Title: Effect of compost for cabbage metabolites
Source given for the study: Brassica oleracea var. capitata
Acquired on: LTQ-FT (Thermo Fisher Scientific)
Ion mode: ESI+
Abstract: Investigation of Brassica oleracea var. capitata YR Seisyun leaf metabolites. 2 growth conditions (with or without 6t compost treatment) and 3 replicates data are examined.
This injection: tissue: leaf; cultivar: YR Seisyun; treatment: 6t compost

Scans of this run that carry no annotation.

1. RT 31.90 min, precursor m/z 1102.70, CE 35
peaks <- data.frame(mz = c(1084.67, 1083.51, 1044.44, 1043.43, 971.55, 893.48, 892.49, 891.56, 666.34, 665.24, 648.29, 647.31, 608.38, 607.33, 505.38, 486.32, 485.26, 339.19),
  abundance = c(41, 16, 22, 13, 7, 6, 9, 10, 75, 100, 26, 35, 8, 8, 5, 25, 28, 6))

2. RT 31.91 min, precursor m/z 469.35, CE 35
peaks <- data.frame(mz = c(469.71, 454.18, 452.39, 451.25, 441.89, 439.28, 427.39, 411.35, 392.64, 387.56, 379.01, 357.30, 244.47, 231.19, 221.31, 203.72, 184.02, 139.30),
  abundance = c(15, 22, 18, 88, 13, 16, 41, 18, 28, 100, 38, 14, 14, 22, 11, 15, 13, 12))

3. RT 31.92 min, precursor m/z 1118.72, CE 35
peaks <- data.frame(mz = c(1100.04, 1095.56, 1094.86, 1091.51, 1001.97),
  abundance = c(7, 61, 62, 29, 100))

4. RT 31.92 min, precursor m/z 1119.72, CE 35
peaks <- data.frame(mz = c(1092.00, 1091.38, 1055.40, 906.50),
  abundance = c(36, 60, 100, 46))

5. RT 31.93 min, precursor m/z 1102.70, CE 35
peaks <- data.frame(mz = c(1084.63, 1083.53, 1044.55, 1043.43, 971.42, 892.49, 891.51, 745.41, 666.29, 665.29, 648.28, 647.25, 632.17, 607.29, 504.40, 486.26, 485.32, 339.15),
  abundance = c(23, 17, 7, 14, 5, 8, 7, 4, 34, 100, 12, 24, 4, 9, 4, 15, 21, 5))

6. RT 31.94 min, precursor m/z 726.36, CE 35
peaks <- data.frame(mz = c(709.27, 708.36, 707.43, 698.05, 684.84, 679.26, 653.19, 628.58, 627.54, 614.57, 613.41, 610.52, 609.24, 596.40, 407.23, 347.86, 341.32, 320.34),
  abundance = c(17, 33, 10, 11, 9, 5, 5, 35, 46, 14, 100, 7, 24, 28, 11, 7, 5, 7))

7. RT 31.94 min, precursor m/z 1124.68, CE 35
peaks <- data.frame(mz = c(1106.65, 1105.71, 1096.69, 1095.69, 1066.65, 1065.66, 1038.62, 1037.67, 995.55, 994.58, 864.65, 863.57),
  abundance = c(26, 18, 4, 2, 100, 86, 4, 3, 8, 6, 2, 2))

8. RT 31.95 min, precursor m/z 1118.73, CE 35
peaks <- data.frame(mz = c(1086.50, 886.21, 883.70),
  abundance = c(100, 60, 24))

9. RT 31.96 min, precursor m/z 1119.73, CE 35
peaks <- data.frame(mz = c(1101.03, 1091.35, 1030.43, 1004.67, 957.51, 930.57, 922.47, 897.44, 788.09, 674.21, 649.32, 558.44),
  abundance = c(40, 23, 82, 19, 86, 21, 74, 55, 39, 8, 14, 100))

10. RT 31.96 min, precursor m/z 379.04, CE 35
peaks <- data.frame(mz = c(310.95, 309.98),
  abundance = c(100, 33))

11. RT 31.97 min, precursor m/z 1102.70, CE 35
peaks <- data.frame(mz = c(1084.60, 1083.53, 1044.55, 1043.44, 970.56, 892.48, 891.65, 745.40, 666.36, 665.21, 648.43, 647.34, 607.34, 598.28, 504.22, 486.29, 485.33, 339.25),
  abundance = c(27, 20, 10, 20, 5, 8, 8, 5, 30, 100, 15, 32, 9, 4, 6, 17, 25, 6))

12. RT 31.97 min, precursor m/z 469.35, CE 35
peaks <- data.frame(mz = c(460.46, 455.05, 452.91, 451.95, 451.17, 425.27, 423.17, 413.19, 387.77, 379.21, 360.16, 350.31, 339.20, 330.26, 308.96, 263.31, 240.04, 208.07),
  abundance = c(71, 17, 18, 29, 38, 19, 20, 14, 100, 25, 22, 39, 21, 17, 11, 20, 11, 11))

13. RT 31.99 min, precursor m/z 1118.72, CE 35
peaks <- data.frame(mz = c(1060.31, 989.32, 947.14, 920.82, 853.14, 839.15, 790.38, 775.65, 695.34, 667.42, 516.50),
  abundance = c(15, 15, 6, 100, 20, 16, 16, 10, 14, 28, 24))

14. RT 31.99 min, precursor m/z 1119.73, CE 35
peaks <- data.frame(mz = c(1101.22, 1087.61, 1083.50, 1043.43, 964.86, 957.62, 939.08, 914.49, 882.67, 862.64, 823.73, 776.42, 768.43, 749.55),
  abundance = c(28, 18, 68, 90, 16, 25, 100, 58, 21, 69, 60, 90, 95, 48))

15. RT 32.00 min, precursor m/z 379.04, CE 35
peaks <- data.frame(mz = c(310.97, 310.05),
  abundance = c(100, 36))

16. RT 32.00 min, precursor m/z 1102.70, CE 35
peaks <- data.frame(mz = c(1084.52, 1083.53, 1044.44, 1043.40, 892.42, 891.44, 666.24, 665.27, 648.30, 647.32, 608.26, 607.28, 514.20, 504.19, 486.34, 485.34, 372.24, 339.18),
  abundance = c(38, 22, 22, 11, 13, 9, 64, 100, 26, 34, 5, 9, 5, 6, 24, 26, 5, 10))

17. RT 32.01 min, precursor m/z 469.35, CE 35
peaks <- data.frame(mz = c(459.66, 453.00, 451.68, 450.89, 441.22, 432.74, 411.13, 387.44, 381.73, 378.76, 365.41, 337.31, 331.17, 320.20, 313.27, 271.95, 199.31, 189.09),
  abundance = c(52, 18, 47, 52, 17, 27, 18, 100, 41, 32, 17, 15, 22, 19, 50, 13, 20, 19))

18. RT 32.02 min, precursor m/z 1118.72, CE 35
peaks <- data.frame(mz = c(1118.61, 1100.19, 1071.91, 1052.28, 968.98, 920.52, 862.81, 805.83, 776.40),
  abundance = c(45, 23, 77, 100, 29, 31, 32, 28, 41))

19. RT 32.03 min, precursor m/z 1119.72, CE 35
peaks <- data.frame(mz = c(1104.44, 1101.66, 1100.98, 1091.54, 1075.37, 1073.72, 1060.87, 1008.44, 1003.70, 994.76, 944.47, 830.20, 781.66, 777.15, 776.48, 485.42, 481.44),
  abundance = c(19, 32, 55, 100, 37, 73, 10, 44, 68, 49, 32, 20, 64, 33, 48, 19, 27))

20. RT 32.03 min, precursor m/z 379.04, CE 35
peaks <- data.frame(mz = c(310.98, 310.01),
  abundance = c(100, 31))

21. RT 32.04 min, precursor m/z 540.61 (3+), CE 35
peaks <- data.frame(mz = c(1065.39, 736.53, 671.98, 523.01, 513.33, 499.68, 494.37, 449.22, 440.30, 428.92, 405.05, 327.44, 312.30, 306.33, 281.31, 239.25),
  abundance = c(78, 63, 39, 85, 6, 19, 23, 30, 18, 29, 100, 14, 8, 6, 19, 53))

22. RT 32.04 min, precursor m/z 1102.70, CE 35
peaks <- data.frame(mz = c(1084.62, 1083.60, 1044.50, 1043.42, 989.52, 971.47, 892.39, 891.43, 666.27, 665.24, 648.32, 647.24, 607.26, 504.32, 486.22, 485.25, 391.26, 339.25),
  abundance = c(31, 19, 11, 13, 5, 9, 12, 10, 53, 100, 17, 34, 12, 6, 17, 24, 5, 8))

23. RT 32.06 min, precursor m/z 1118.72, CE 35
peaks <- data.frame(mz = c(1101.41, 1086.70, 1044.39, 989.12, 965.08, 955.33, 890.92, 701.49),
  abundance = c(100, 93, 45, 31, 21, 41, 80, 44))

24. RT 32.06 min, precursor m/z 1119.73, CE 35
peaks <- data.frame(mz = c(1091.97, 1065.17, 1006.47, 989.14, 896.42, 390.85),
  abundance = c(100, 64, 55, 24, 75, 46))

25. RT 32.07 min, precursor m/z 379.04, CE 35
peaks <- data.frame(mz = c(310.95, 309.97),
  abundance = c(100, 29))

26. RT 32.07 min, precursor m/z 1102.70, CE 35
peaks <- data.frame(mz = c(1084.59, 1083.63, 1044.52, 1043.40, 971.49, 970.48, 892.34, 891.40, 745.42, 666.31, 665.25, 648.36, 647.26, 607.31, 504.37, 486.33, 485.34, 339.12),
  abundance = c(18, 19, 9, 14, 5, 6, 7, 4, 4, 29, 100, 13, 34, 10, 6, 15, 25, 6))

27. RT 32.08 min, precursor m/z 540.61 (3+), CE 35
peaks <- data.frame(mz = c(808.22, 736.47, 522.46, 512.37, 509.26, 460.78, 445.27, 433.57, 425.29, 397.05, 371.35, 353.15, 334.39, 327.00, 315.48, 290.21, 261.19, 249.41),
  abundance = c(63, 58, 27, 52, 54, 22, 37, 25, 35, 66, 40, 100, 14, 43, 40, 20, 22, 31))

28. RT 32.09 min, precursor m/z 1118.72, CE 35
peaks <- data.frame(mz = c(1075.87, 987.80, 986.19, 956.62, 793.90, 792.08, 758.47, 525.53),
  abundance = c(74, 61, 83, 67, 42, 42, 59, 100))

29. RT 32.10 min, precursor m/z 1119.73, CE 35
peaks <- data.frame(mz = c(1101.61, 1047.88, 1021.58, 1000.61, 990.35, 972.80, 949.73, 794.23, 739.06, 482.36, 409.41, 400.38, 373.26),
  abundance = c(94, 63, 73, 71, 22, 27, 69, 33, 40, 21, 89, 41, 100))

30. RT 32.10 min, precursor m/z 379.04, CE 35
peaks <- data.frame(mz = c(310.97, 309.98),
  abundance = c(100, 33))

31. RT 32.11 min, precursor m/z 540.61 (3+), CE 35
peaks <- data.frame(mz = c(808.31, 736.18, 523.99, 522.31, 519.25, 498.65, 448.96, 396.39, 374.30, 362.21, 351.41, 342.33, 330.12, 327.22, 308.55, 240.41, 227.20),
  abundance = c(19, 54, 21, 100, 9, 25, 26, 11, 9, 36, 12, 17, 19, 76, 21, 20, 12))

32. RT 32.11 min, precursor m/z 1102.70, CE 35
peaks <- data.frame(mz = c(1084.68, 1084.00, 1083.11, 1074.48, 1044.46, 1043.54, 989.52, 893.38, 892.32, 666.38, 665.26, 648.29, 647.28, 608.37, 607.33, 486.29, 485.25, 339.34),
  abundance = c(31, 14, 6, 5, 21, 9, 6, 7, 10, 59, 100, 26, 31, 7, 12, 24, 20, 6))

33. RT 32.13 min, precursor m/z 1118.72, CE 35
peaks <- data.frame(mz = c(1082.63, 1075.53, 1064.20, 1061.09, 1054.74, 956.41, 955.43, 954.24, 938.33, 858.57, 856.48, 855.33, 794.47, 775.45, 705.43),
  abundance = c(32, 19, 36, 56, 19, 100, 4, 31, 15, 17, 34, 5, 10, 7, 5))

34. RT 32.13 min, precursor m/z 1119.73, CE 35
peaks <- data.frame(mz = c(1101.05, 1083.48, 1064.13, 1014.22, 1003.50, 957.43, 955.00, 939.13, 795.23, 794.36, 778.27, 683.31, 673.64, 588.33, 578.32, 436.21, 331.79),
  abundance = c(59, 14, 25, 38, 15, 100, 9, 52, 34, 91, 16, 16, 28, 15, 21, 10, 26))

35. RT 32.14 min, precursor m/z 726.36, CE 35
peaks <- data.frame(mz = c(708.42, 707.34, 685.76, 680.20, 679.50, 639.57, 628.22, 627.43, 613.41, 609.46, 608.19, 596.44, 564.50, 555.31, 492.50, 318.36, 315.18, 264.76),
  abundance = c(45, 37, 23, 13, 7, 8, 25, 100, 59, 46, 42, 44, 9, 11, 11, 9, 9, 11))

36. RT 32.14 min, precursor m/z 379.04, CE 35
peaks <- data.frame(mz = c(310.95, 310.06),
  abundance = c(100, 42))

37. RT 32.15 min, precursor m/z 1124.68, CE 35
peaks <- data.frame(mz = c(1106.67, 1105.68, 1096.64, 1095.61, 1066.65, 1065.69, 1038.68, 1037.65, 995.65, 994.56, 863.56),
  abundance = c(19, 23, 3, 4, 79, 100, 3, 4, 7, 7, 3))

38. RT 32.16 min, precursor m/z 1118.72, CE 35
peaks <- data.frame(mz = c(1082.32, 1031.45, 956.93, 956.30, 954.77, 939.60, 920.62, 882.45, 836.47, 798.64, 794.51, 793.68, 781.48, 672.48, 655.48),
  abundance = c(20, 12, 4, 100, 15, 3, 7, 5, 6, 7, 34, 35, 5, 7, 7))

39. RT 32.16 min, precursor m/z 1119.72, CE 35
peaks <- data.frame(mz = c(1091.72, 1073.17, 1015.81, 1010.46, 963.47, 957.35, 841.49, 833.57, 793.94, 732.62, 705.36, 666.39, 523.90, 502.92),
  abundance = c(8, 13, 7, 13, 4, 100, 7, 17, 34, 4, 12, 6, 40, 8))

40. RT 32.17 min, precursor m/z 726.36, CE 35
peaks <- data.frame(mz = c(708.21, 707.24, 698.70, 694.50, 689.70, 668.34, 652.28, 628.54, 627.56, 614.43, 613.37, 609.49, 608.69, 544.08, 528.47, 527.60, 481.26, 390.51),
  abundance = c(24, 42, 10, 7, 12, 18, 14, 17, 59, 16, 100, 79, 34, 8, 11, 12, 10, 18))

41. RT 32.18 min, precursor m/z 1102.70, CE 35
peaks <- data.frame(mz = c(1084.67, 1083.71, 1044.51, 1043.54, 971.42, 893.37, 892.37, 891.35, 666.26, 665.27, 648.33, 647.29, 608.41, 598.44, 486.25, 485.26, 391.36, 339.18),
  abundance = c(31, 23, 13, 13, 8, 6, 10, 9, 65, 100, 20, 29, 5, 6, 15, 25, 5, 7))

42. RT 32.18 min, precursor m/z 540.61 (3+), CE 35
peaks <- data.frame(mz = c(736.88, 522.13, 514.99, 510.63, 508.44, 505.61, 504.47, 497.39, 482.72, 480.87, 465.73, 464.30, 459.92, 332.33, 327.24, 317.99, 306.16, 276.13),
  abundance = c(56, 100, 31, 28, 17, 25, 25, 20, 19, 25, 39, 27, 17, 53, 28, 21, 22, 18))

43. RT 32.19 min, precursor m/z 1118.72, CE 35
peaks <- data.frame(mz = c(1100.51, 1092.02, 1064.15, 1046.32, 1034.49, 956.41, 955.21, 954.33, 902.24, 794.31, 793.30, 792.30, 776.09, 705.44, 704.31, 672.47, 671.08, 669.32),
  abundance = c(10, 6, 7, 6, 5, 100, 17, 11, 15, 44, 46, 15, 6, 17, 8, 10, 20, 7))

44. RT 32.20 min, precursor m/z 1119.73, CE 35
peaks <- data.frame(mz = c(1102.53, 1101.25, 1087.51, 1083.26, 1007.29, 957.45, 955.36, 948.33, 810.99, 795.45, 794.80, 775.37, 757.22, 715.40, 706.49, 683.28, 641.24, 437.14),
  abundance = c(30, 55, 43, 28, 16, 100, 22, 14, 39, 13, 37, 12, 14, 24, 23, 30, 15, 17))

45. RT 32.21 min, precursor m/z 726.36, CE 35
peaks <- data.frame(mz = c(708.21, 707.09, 705.29, 682.40, 627.45, 614.38, 613.32, 609.57, 608.83, 608.03, 596.47, 584.45, 548.69, 519.92, 487.04, 362.12, 289.15, 275.06),
  abundance = c(26, 17, 13, 12, 86, 26, 100, 27, 48, 12, 44, 9, 18, 17, 19, 14, 12, 8))

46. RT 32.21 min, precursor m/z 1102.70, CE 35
peaks <- data.frame(mz = c(1084.61, 1083.54, 1044.45, 1043.43, 989.49, 970.40, 892.41, 891.32, 834.39, 666.39, 665.27, 648.29, 647.31, 608.36, 607.24, 486.22, 485.30, 339.11),
  abundance = c(21, 21, 13, 17, 3, 4, 10, 8, 4, 39, 100, 14, 23, 4, 12, 16, 19, 7))

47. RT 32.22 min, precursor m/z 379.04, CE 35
peaks <- data.frame(mz = c(310.97, 309.97),
  abundance = c(100, 30))

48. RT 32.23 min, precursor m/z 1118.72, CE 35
peaks <- data.frame(mz = c(1082.50, 998.32, 959.65, 956.39, 955.28, 920.44, 919.78, 883.43, 859.26, 835.62, 794.51, 793.29, 792.35, 777.59, 776.37, 673.53, 667.55, 645.20),
  abundance = c(24, 10, 10, 100, 55, 7, 5, 9, 7, 7, 86, 31, 25, 6, 4, 21, 5, 7))

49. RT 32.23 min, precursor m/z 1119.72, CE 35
peaks <- data.frame(mz = c(1101.07, 1009.98, 985.11, 957.29, 956.31, 945.19, 901.49, 876.61, 807.77, 796.45, 795.20, 794.43, 793.36, 792.18, 706.50, 683.63, 674.41, 656.56),
  abundance = c(4, 7, 4, 100, 27, 9, 6, 12, 7, 8, 7, 24, 19, 9, 5, 6, 6, 14))

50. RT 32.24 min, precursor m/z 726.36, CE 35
peaks <- data.frame(mz = c(708.32, 707.24, 677.99, 672.30, 645.26, 628.43, 627.56, 626.80, 614.45, 613.41, 609.24, 608.24, 596.57, 594.99, 591.32, 584.69, 487.61, 353.82),
  abundance = c(40, 15, 10, 8, 7, 25, 31, 40, 21, 100, 53, 35, 49, 8, 7, 8, 11, 11))

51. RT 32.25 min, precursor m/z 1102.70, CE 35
peaks <- data.frame(mz = c(1084.69, 1083.52, 1044.44, 1043.55, 971.53, 893.25, 892.36, 891.44, 666.32, 665.31, 648.35, 647.27, 608.33, 607.27, 504.34, 486.26, 485.32, 339.24),
  abundance = c(39, 16, 14, 11, 7, 6, 12, 6, 54, 100, 23, 29, 6, 10, 7, 20, 22, 5))

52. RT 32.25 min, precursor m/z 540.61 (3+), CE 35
peaks <- data.frame(mz = c(736.68, 735.92, 707.62, 524.41, 522.06, 512.57, 511.86, 494.93, 491.29, 490.24, 467.34, 450.16, 420.51, 376.44, 347.93, 344.24, 216.25, 209.06),
  abundance = c(99, 46, 29, 35, 100, 38, 55, 32, 24, 38, 58, 24, 27, 26, 39, 36, 29, 46))

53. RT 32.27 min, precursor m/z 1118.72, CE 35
peaks <- data.frame(mz = c(1100.71, 1089.58, 1082.19, 1064.42, 986.31, 956.46, 955.27, 920.28, 884.57, 794.73, 794.10, 715.68, 711.23, 705.39, 681.75, 672.65, 591.79, 336.32),
  abundance = c(8, 14, 24, 17, 22, 100, 25, 32, 10, 40, 40, 11, 10, 22, 18, 18, 8, 9))

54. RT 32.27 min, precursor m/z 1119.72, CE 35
peaks <- data.frame(mz = c(1102.63, 1063.64, 1019.38, 1008.76, 957.66, 921.48, 919.46, 903.26, 891.65, 819.17, 795.50, 794.42, 791.47, 758.78, 706.44, 602.62, 504.41, 486.53),
  abundance = c(20, 12, 15, 12, 62, 16, 26, 26, 51, 9, 100, 10, 6, 7, 4, 9, 18, 10))

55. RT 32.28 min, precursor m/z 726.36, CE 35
peaks <- data.frame(mz = c(708.26, 702.22, 682.13, 646.51, 644.22, 628.49, 627.51, 614.69, 613.42, 609.32, 608.22, 596.51, 469.16, 348.02, 339.04, 333.28, 318.35, 298.82),
  abundance = c(34, 8, 26, 11, 14, 8, 86, 23, 100, 37, 31, 33, 10, 8, 10, 11, 10, 8))

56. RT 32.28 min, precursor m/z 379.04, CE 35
peaks <- data.frame(mz = c(310.97, 310.05),
  abundance = c(100, 40))

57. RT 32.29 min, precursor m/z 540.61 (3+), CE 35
peaks <- data.frame(mz = c(736.29, 566.60, 522.98, 521.80, 509.33, 508.09, 505.36, 482.18, 471.92, 469.08, 457.09, 455.17, 426.87, 315.28, 283.12, 253.02, 205.00, 196.96),
  abundance = c(93, 32, 64, 100, 34, 26, 94, 31, 50, 52, 42, 32, 24, 38, 70, 60, 58, 42))

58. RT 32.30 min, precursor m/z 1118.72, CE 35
peaks <- data.frame(mz = c(1069.52, 1064.29, 956.40, 955.55, 920.18, 902.54, 867.58, 836.49, 799.38, 794.52, 793.79, 792.56, 747.29, 459.01, 377.24, 356.07),
  abundance = c(3, 36, 100, 17, 18, 31, 19, 7, 8, 9, 76, 45, 6, 10, 8, 7))

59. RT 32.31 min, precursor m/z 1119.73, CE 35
peaks <- data.frame(mz = c(1091.79, 1075.68, 1008.08, 973.39, 957.36, 948.42, 907.55, 894.40, 796.62, 795.16, 794.48, 789.07, 748.98, 672.18, 665.51),
  abundance = c(40, 16, 67, 19, 100, 34, 47, 41, 60, 31, 27, 23, 54, 20, 45))

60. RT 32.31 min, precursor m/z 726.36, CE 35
peaks <- data.frame(mz = c(708.42, 707.36, 685.52, 668.26, 646.48, 640.25, 628.58, 627.41, 613.34, 609.14, 608.29, 599.37, 596.38, 595.42, 558.12, 465.08, 275.72, 229.38),
  abundance = c(27, 21, 13, 15, 9, 13, 22, 58, 100, 42, 32, 9, 53, 24, 8, 17, 8, 7))

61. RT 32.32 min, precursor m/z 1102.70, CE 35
peaks <- data.frame(mz = c(1084.66, 1083.72, 1044.41, 1043.60, 971.68, 970.44, 892.31, 666.30, 665.28, 648.27, 647.22, 608.28, 607.19, 504.17, 486.30, 485.32, 391.33, 339.35),
  abundance = c(52, 15, 18, 11, 8, 9, 15, 100, 100, 30, 27, 10, 8, 8, 22, 30, 5, 6))

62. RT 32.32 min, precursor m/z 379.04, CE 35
peaks <- data.frame(mz = c(310.96, 310.06),
  abundance = c(100, 35))

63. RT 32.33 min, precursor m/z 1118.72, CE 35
peaks <- data.frame(mz = c(1100.55, 1054.60, 961.35, 956.57, 955.84, 910.59, 842.63, 807.30, 800.00, 794.18, 783.29, 681.25),
  abundance = c(100, 30, 17, 59, 74, 13, 30, 55, 37, 57, 23, 69))

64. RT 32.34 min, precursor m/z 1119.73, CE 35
peaks <- data.frame(mz = c(1100.67, 1092.94, 1091.74, 1083.97, 1074.30, 1055.95, 1008.49, 910.42, 903.53, 891.15, 843.76, 810.76, 799.44, 777.19, 649.46),
  abundance = c(75, 13, 61, 89, 100, 19, 58, 72, 23, 49, 29, 44, 44, 15, 21))

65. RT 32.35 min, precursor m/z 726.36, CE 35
peaks <- data.frame(mz = c(716.72, 708.57, 707.26, 670.48, 666.27, 651.79, 627.32, 614.44, 613.50, 610.35, 609.35, 608.25, 596.32, 555.22, 333.41, 315.40, 313.15, 239.07),
  abundance = c(11, 13, 24, 11, 6, 24, 59, 11, 38, 22, 100, 23, 8, 7, 16, 6, 12, 8))

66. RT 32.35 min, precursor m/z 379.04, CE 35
peaks <- data.frame(mz = c(310.98, 309.97),
  abundance = c(100, 33))

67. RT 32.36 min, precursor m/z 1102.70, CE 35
peaks <- data.frame(mz = c(1084.58, 1083.57, 1044.52, 1043.48, 971.53, 892.38, 746.37, 666.30, 665.29, 648.31, 647.33, 632.29, 608.35, 607.31, 504.18, 486.34, 485.31, 339.19),
  abundance = c(41, 15, 15, 11, 6, 14, 5, 55, 100, 16, 28, 6, 6, 10, 6, 20, 20, 8))

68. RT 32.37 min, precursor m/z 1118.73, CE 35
peaks <- data.frame(mz = c(1100.49, 1046.39, 1029.53, 1024.84, 956.48, 955.23, 920.50, 881.72, 835.81, 794.42, 666.20, 581.11, 486.37, 429.27),
  abundance = c(87, 48, 20, 27, 22, 100, 59, 70, 22, 82, 24, 18, 61, 10))

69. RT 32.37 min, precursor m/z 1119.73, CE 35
peaks <- data.frame(mz = c(1091.89, 1077.77, 957.63, 957.03, 948.64, 866.57, 828.73, 777.15, 699.16, 619.57),
  abundance = c(24, 100, 11, 74, 20, 21, 18, 18, 17, 16))

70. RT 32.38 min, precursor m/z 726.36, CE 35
peaks <- data.frame(mz = c(708.61, 707.84, 706.96, 685.03, 651.50, 649.57, 627.93, 627.32, 625.35, 614.35, 613.30, 609.39, 608.38, 596.46, 462.96, 443.80, 333.48, 259.04),
  abundance = c(21, 46, 40, 15, 27, 21, 18, 88, 31, 19, 100, 60, 60, 62, 12, 13, 15, 25))

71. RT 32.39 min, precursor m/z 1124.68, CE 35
peaks <- data.frame(mz = c(1106.65, 1105.67, 1096.76, 1095.66, 1066.64, 1065.70, 1038.65, 1037.73, 995.63, 994.65, 863.54),
  abundance = c(24, 22, 4, 3, 100, 95, 4, 3, 7, 8, 2))

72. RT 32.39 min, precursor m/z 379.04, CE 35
peaks <- data.frame(mz = c(311.05, 310.06),
  abundance = c(100, 38))

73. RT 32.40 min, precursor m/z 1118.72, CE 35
peaks <- data.frame(mz = c(1100.45, 956.24, 863.49, 834.61, 794.72, 793.19, 776.67, 683.05),
  abundance = c(91, 67, 100, 32, 15, 100, 51, 49))

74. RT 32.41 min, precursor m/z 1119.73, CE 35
peaks <- data.frame(mz = c(1101.50, 992.65, 957.47, 939.31, 821.64, 810.69, 792.44, 760.61, 754.84, 648.93, 639.54, 474.09, 339.52),
  abundance = c(23, 62, 96, 20, 99, 40, 76, 60, 95, 100, 16, 24, 45))
